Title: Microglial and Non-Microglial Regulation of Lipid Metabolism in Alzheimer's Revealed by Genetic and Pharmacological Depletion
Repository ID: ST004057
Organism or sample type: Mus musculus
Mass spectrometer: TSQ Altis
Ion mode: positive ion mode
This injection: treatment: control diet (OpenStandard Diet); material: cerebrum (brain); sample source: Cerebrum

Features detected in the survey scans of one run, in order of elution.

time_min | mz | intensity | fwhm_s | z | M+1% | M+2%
6.47 | 625.2 | 2.1e5 | 10 | - | - | -
6.47 | 648.9 | 1.6e5 | 4 | - | - | -
6.47 | 650.2 | 1.5e5 | 9 | - | - | -
6.48 | 999.4 | 2.6e5 | 15 | - | - | -
6.48 | 667.7 | 2.5e5 | 11 | - | - | -
6.48 | 613.6 | 2.2e5 | 6 | - | - | -
6.48 | 628.3 | 2.2e5 | 9 | - | - | -
6.48 | 643.2 | 2.0e5 | 36 | - | - | -
6.48 | 620.6 | 2.0e5 | 18 | - | - | -
6.49 | 678.3 | 2.6e5 | 174 | - | - | -
6.49 | 685.8 | 1.7e5 | 14 | - | - | -
6.49 | 611.8 | 1.5e5 | 14 | - | - | -
6.51 | 985.3 | 2.7e5 | 40 | - | - | -
6.51 | 984.2 | 2.6e5 | 9 | - | - | -
6.51 | 628.5 | 2.4e5 | 47 | - | - | -
6.51 | 991.5 | 2.2e5 | 13 | - | - | -
6.51 | 666.8 | 2.1e5 | 11 | - | - | -
6.51 | 655.9 | 1.9e5 | 8 | - | - | -
6.52 | 686.4 | 2.7e5 | 13 | - | - | -
6.52 | 891.4 | 2.6e5 | 8 | - | - | -
6.52 | 645.0 | 2.2e5 | 7 | - | - | -
6.52 | 638.3 | 2.1e5 | 20 | - | - | -
6.53 | 672.1 | 2.7e5 | 15 | - | - | -
6.53 | 889.3 | 2.6e5 | 8 | - | - | -
6.53 | 906.2 | 2.4e5 | 18 | - | - | -
6.53 | 685.4 | 2.4e5 | 27 | - | - | -
6.53 | 601.9 | 2.1e5 | 8 | - | - | -
6.53 | 640.2 | 1.9e5 | 8 | - | - | -
6.53 | 665.5 | 1.9e5 | 37 | - | - | -
6.55 | 657.6 | 2.6e5 | 16 | - | - | -
6.55 | 907.1 | 2.5e5 | 5 | - | - | -
6.55 | 637.4 | 2.3e5 | 14 | - | - | -
6.55 | 614.1 | 2.1e5 | 18 | - | - | -
6.55 | 634.4 | 1.9e5 | 21 | - | - | -
6.56 | 616.4 | 2.1e5 | 28 | - | - | -
6.57 | 618.2 | 2.7e5 | 8 | - | - | -
6.57 | 978.8 | 2.6e5 | 10 | - | - | -
6.59 | 910.5 | 2.7e5 | 13 | - | - | -
6.59 | 962.2 | 2.7e5 | 8 | - | - | -
6.59 | 671.4 | 2.5e5 | 24 | - | - | -
6.59 | 974.2 | 2.4e5 | 8 | - | - | -
6.59 | 996.2 | 2.3e5 | 14 | 1 | 95 | -
6.60 | 882.9 | 2.3e5 | 11 | - | - | -
6.60 | 964.3 | 2.3e5 | 9 | - | - | -
6.60 | 967.9 | 2.2e5 | 10 | - | - | -
6.60 | 620.2 | 1.8e5 | 30 | - | - | -
6.61 | 978.0 | 2.7e5 | 8 | - | - | -
6.61 | 891.7 | 2.6e5 | 15 | - | - | -
6.61 | 625.4 | 2.4e5 | 25 | - | - | -
6.61 | 648.9 | 2.1e5 | 7 | - | - | -
6.61 | 641.8 | 2.0e5 | 9 | - | - | -
6.63 | 996.7 | 2.6e5 | 152 | - | - | -
6.63 | 964.6 | 2.3e5 | 6 | - | - | -
6.63 | 665.0 | 1.8e5 | 18 | - | - | -
6.63 | 649.7 | 1.8e5 | 149 | - | - | -
6.63 | 663.1 | 1.7e5 | 3 | - | - | -
6.64 | 609.1 | 2.3e5 | 22 | 1 | 63 | -
6.64 | 627.0 | 2.1e5 | 22 | - | - | -
6.64 | 607.2 | 1.7e5 | 25 | - | - | -
6.65 | 910.2 | 2.7e5 | 147 | - | - | -
6.65 | 662.0 | 2.4e5 | 10 | - | - | -
6.65 | 634.0 | 1.9e5 | 10 | - | - | -
6.67 | 932.2 | 2.6e5 | 6 | - | - | -
6.67 | 928.4 | 2.6e5 | 7 | - | - | -
6.67 | 872.2 | 2.3e5 | 5 | - | - | -
6.68 | 973.2 | 2.5e5 | 153 | - | - | -
6.68 | 937.0 | 2.5e5 | 36 | - | - | -
6.68 | 650.6 | 2.2e5 | 30 | - | - | -
6.68 | 638.0 | 1.8e5 | 8 | - | - | -
6.68 | 656.3 | 1.3e5 | 6 | - | - | -
6.69 | 953.7 | 2.5e5 | 34 | - | - | -
6.69 | 957.1 | 2.4e5 | 29 | - | - | -
6.71 | 991.2 | 2.6e5 | 14 | - | - | -
6.71 | 639.6 | 2.5e5 | 14 | - | - | -
6.71 | 904.3 | 2.4e5 | 11 | - | - | -
6.71 | 940.2 | 2.4e5 | 12 | - | - | -
6.71 | 618.6 | 2.2e5 | 9 | - | - | -
6.71 | 608.3 | 1.5e5 | 28 | - | - | -
6.72 | 654.9 | 1.9e5 | 6 | - | - | -
6.73 | 997.8 | 2.5e5 | 159 | - | - | -
6.75 | 975.5 | 2.7e5 | 148 | - | - | -
6.75 | 616.9 | 2.0e5 | 25 | - | - | -
6.75 | 608.5 | 1.6e5 | 18 | - | - | -
6.76 | 983.2 | 2.0e5 | 5 | - | - | -
6.76 | 641.0 | 1.9e5 | 14 | - | - | -
6.76 | 616.2 | 1.9e5 | 152 | - | - | -
6.76 | 613.8 | 1.8e5 | 6 | - | - | -
6.77 | 874.1 | 2.7e5 | 152 | - | - | -
6.77 | 655.9 | 2.1e5 | 14 | - | - | -
6.79 | 648.4 | 2.6e5 | 20 | - | - | -
6.81 | 937.5 | 2.6e5 | 10 | - | - | -
6.81 | 909.6 | 2.6e5 | 181 | - | - | -
6.81 | 978.8 | 2.4e5 | 142 | - | - | -
6.81 | 642.7 | 2.1e5 | 5 | - | - | -
6.81 | 989.3 | 2.1e5 | 6 | - | - | -
6.81 | 685.0 | 2.0e5 | 7 | - | - | -
6.81 | 644.8 | 1.9e5 | 14 | - | - | -
6.83 | 686.7 | 1.9e5 | 7 | - | - | -
6.83 | 691.7 | 1.8e5 | 7 | - | - | -
6.84 | 602.5 | 2.3e5 | 157 | - | - | -
6.84 | 917.0 | 2.3e5 | 12 | - | - | -
6.84 | 658.2 | 2.2e5 | 20 | - | - | -
6.84 | 663.8 | 1.8e5 | 9 | - | - | -
6.85 | 957.6 | 2.7e5 | 197 | - | - | -
6.85 | 982.6 | 2.4e5 | 10 | - | - | -
6.85 | 659.1 | 1.9e5 | 5 | - | - | -
6.85 | 619.8 | 1.7e5 | 14 | - | - | -
6.85 | 612.8 | 1.7e5 | 16 | - | - | -
6.87 | 714.0 | 2.5e5 | 19 | - | - | -
6.87 | 649.4 | 2.4e5 | 58 | - | - | -
6.87 | 625.6 | 1.6e5 | 10 | - | - | -
6.88 | 999.0 | 2.7e5 | 142 | - | - | -
6.88 | 942.4 | 2.6e5 | 141 | - | - | -
6.88 | 660.8 | 2.4e5 | 15 | - | - | -
6.88 | 985.7 | 2.1e5 | 6 | - | - | -
6.88 | 635.8 | 2.0e5 | 26 | - | - | -
6.88 | 600.8 | 1.8e5 | 4 | - | - | -
6.89 | 959.2 | 2.3e5 | 145 | - | - | -
6.89 | 667.8 | 2.3e5 | 7 | - | - | -
6.91 | 641.4 | 2.3e5 | 15 | - | - | -
6.91 | 634.0 | 2.1e5 | 129 | - | - | -
6.91 | 607.6 | 1.8e5 | 20 | - | - | -
6.92 | 992.4 | 2.5e5 | 14 | - | - | -
6.92 | 677.9 | 2.5e5 | 12 | - | - | -
6.92 | 705.9 | 2.4e5 | 130 | - | - | -
6.92 | 671.4 | 2.3e5 | 18 | - | - | -
6.92 | 660.4 | 2.3e5 | 140 | - | - | -
6.92 | 650.8 | 2.0e5 | 6 | - | - | -
6.93 | 908.5 | 2.7e5 | 147 | - | - | -
6.93 | 935.4 | 2.6e5 | 18 | - | - | -
6.93 | 646.1 | 2.2e5 | 10 | - | - | -
6.93 | 668.8 | 1.9e5 | 10 | - | - | -
6.95 | 989.9 | 2.5e5 | 165 | - | - | -
6.95 | 605.4 | 2.5e5 | 372 | - | - | -
6.95 | 618.4 | 2.1e5 | 138 | - | - | -
6.95 | 607.0 | 1.9e5 | 128 | - | - | -
6.96 | 994.1 | 2.6e5 | 145 | - | - | -
6.96 | 916.8 | 2.5e5 | 139 | - | - | -
6.96 | 646.5 | 2.5e5 | 335 | - | - | -
6.96 | 619.4 | 2.5e5 | 130 | - | - | -
6.96 | 613.4 | 2.3e5 | 160 | - | - | -
6.96 | 663.0 | 2.3e5 | 13 | - | - | -
6.96 | 649.1 | 2.1e5 | 138 | - | - | -
6.96 | 868.8 | 2.0e5 | 7 | - | - | -
6.96 | 952.3 | 2.0e5 | 9 | - | - | -
6.97 | 958.4 | 2.4e5 | 142 | - | - | -
6.97 | 611.5 | 2.2e5 | 139 | - | - | -
6.97 | 960.0 | 1.8e5 | 134 | - | - | -
6.99 | 955.8 | 2.5e5 | 137 | - | - | -
6.99 | 883.2 | 2.4e5 | 140 | - | - | -
6.99 | 617.4 | 2.4e5 | 150 | - | - | -
6.99 | 640.0 | 2.4e5 | 131 | - | - | -
6.99 | 686.6 | 2.3e5 | 133 | - | - | -
6.99 | 664.3 | 1.8e5 | 157 | - | - | -
7.00 | 949.8 | 2.5e5 | 141 | - | - | -
7.00 | 666.0 | 1.9e5 | 138 | - | - | -
9.02 | 976.4 | 2.6e5 | 133 | - | - | -
9.02 | 961.7 | 2.5e5 | 152 | - | - | -
9.02 | 951.8 | 2.3e5 | 135 | - | - | -
9.02 | 614.8 | 1.9e5 | 129 | - | - | -
9.04 | 982.4 | 2.5e5 | 132 | - | - | -
9.04 | 907.9 | 2.2e5 | 139 | - | - | -
9.04 | 636.4 | 1.8e5 | 148 | - | - | -
9.07 | 625.1 | 2.3e5 | 127 | - | - | -
9.07 | 657.8 | 1.8e5 | 127 | - | - | -
9.07 | 499.2 | 1.6e5 | 9 | - | - | -
9.09 | 637.2 | 2.7e5 | 145 | - | - | -
9.09 | 964.0 | 2.6e5 | 145 | - | - | -
9.09 | 974.6 | 2.5e5 | 145 | - | - | -
9.09 | 949.4 | 2.5e5 | 141 | - | - | -
9.09 | 638.3 | 2.1e5 | 146 | - | - | -
9.11 | 479.2 | 2.7e5 | 60 | - | - | -
9.11 | 932.1 | 2.4e5 | 5 | 1 | 83 | -
9.11 | 664.7 | 2.3e5 | 14 | - | - | -
9.11 | 648.3 | 2.0e5 | 7 | - | - | -
9.13 | 657.4 | 2.3e5 | 22 | - | - | -
9.15 | 555.1 | 2.0e5 | 16 | - | - | -
9.15 | 554.2 | 2.0e5 | 7 | - | - | -
9.15 | 475.2 | 1.9e5 | 27 | - | - | -
9.17 | 947.2 | 2.6e5 | 141 | - | - | -
9.17 | 625.4 | 2.6e5 | 205 | - | - | -
9.17 | 901.9 | 2.3e5 | 9 | - | - | -
9.17 | 515.0 | 2.1e5 | 13 | - | - | -
9.17 | 473.1 | 2.0e5 | 21 | - | - | -
9.17 | 485.2 | 1.8e5 | 16 | - | - | -
9.17 | 550.9 | 1.7e5 | 10 | - | - | -
9.20 | 984.5 | 2.6e5 | 153 | - | - | -
9.20 | 983.7 | 2.5e5 | 160 | - | - | -
9.20 | 995.7 | 2.3e5 | 22 | - | - | -
9.20 | 566.4 | 2.1e5 | 17 | - | - | -
9.20 | 616.0 | 1.9e5 | 10 | - | - | -
9.20 | 641.1 | 1.8e5 | 141 | - | - | -
9.20 | 404.2 | 1.8e5 | 33 | - | - | -
9.22 | 904.8 | 2.5e5 | 145 | - | - | -
9.22 | 558.7 | 2.5e5 | 20 | - | - | -
9.22 | 617.7 | 2.1e5 | 12 | - | - | -
9.22 | 511.2 | 1.6e5 | 12 | - | - | -
9.24 | 678.4 | 2.6e5 | 9 | - | - | -
9.24 | 966.7 | 2.5e5 | 12 | - | - | -
9.24 | 959.6 | 2.4e5 | 21 | - | - | -
